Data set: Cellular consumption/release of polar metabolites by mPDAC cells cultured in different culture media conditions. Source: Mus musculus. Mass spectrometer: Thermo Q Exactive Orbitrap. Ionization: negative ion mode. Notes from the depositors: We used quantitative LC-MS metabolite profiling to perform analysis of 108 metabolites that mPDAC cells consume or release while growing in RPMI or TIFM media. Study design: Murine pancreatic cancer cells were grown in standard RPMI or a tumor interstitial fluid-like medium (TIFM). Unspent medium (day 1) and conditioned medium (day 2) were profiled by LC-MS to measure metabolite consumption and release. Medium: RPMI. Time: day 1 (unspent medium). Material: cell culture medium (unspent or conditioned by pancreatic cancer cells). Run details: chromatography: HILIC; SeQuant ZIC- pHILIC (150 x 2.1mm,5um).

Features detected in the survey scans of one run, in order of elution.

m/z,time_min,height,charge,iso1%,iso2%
165.070,5.61,1.8e4,-,-,-
76.971,5.65,1.4e5,-,-,-
350.863,5.65,1.2e5,1,27,-
208.063,5.65,6.9e4,-,-,-
499.153,5.65,3.1e4,-,-,-
513.168,5.65,2.1e4,-,-,-
115.004,5.67,2.4e4,-,-,-
865.183,5.69,1.9e4,-,-,-
474.095,5.71,4.3e4,-,-,-
400.017,5.71,3.5e4,-,-,-
178.019,5.71,2.2e4,-,-,-
104.004,5.71,1.9e4,-,-,-
244.061,5.71,1.7e4,-,-,-
252.886,5.73,1.1e5,-,-,-
209.117,5.73,7.0e4,-,-,-
147.069,5.73,5.5e4,-,-,-
324.036,5.73,2.2e4,-,-,-
234.923,5.73,1.9e4,-,-,-
523.374,5.73,1.9e4,-,-,-
172.994,5.73,1.9e4,-,-,-
335.032,5.73,1.9e4,-,-,-
273.885,5.75,1.4e5,-,-,-
74.024,5.75,6.9e4,-,-,-
467.110,5.75,5.0e4,-,-,-
323.038,5.75,3.8e4,-,-,-
198.025,5.75,2.8e4,-,-,-
383.083,5.75,2.2e4,-,-,-
93.047,5.75,2.0e4,-,-,-
140.979,5.75,1.9e4,-,-,-
170.998,5.77,2.1e5,-,-,-
91.041,5.77,7.7e4,-,-,-
414.879,5.77,4.2e4,1,29,-
362.061,5.77,2.9e4,-,-,-
290.896,5.77,2.8e4,-,-,-
299.915,5.77,1.7e4,-,-,-
202.110,5.79,1.0e5,-,-,-
208.936,5.79,7.9e4,-,-,-
119.051,5.79,7.5e4,-,-,-
171.034,5.79,5.3e4,-,-,-
126.020,5.79,3.4e4,-,-,-
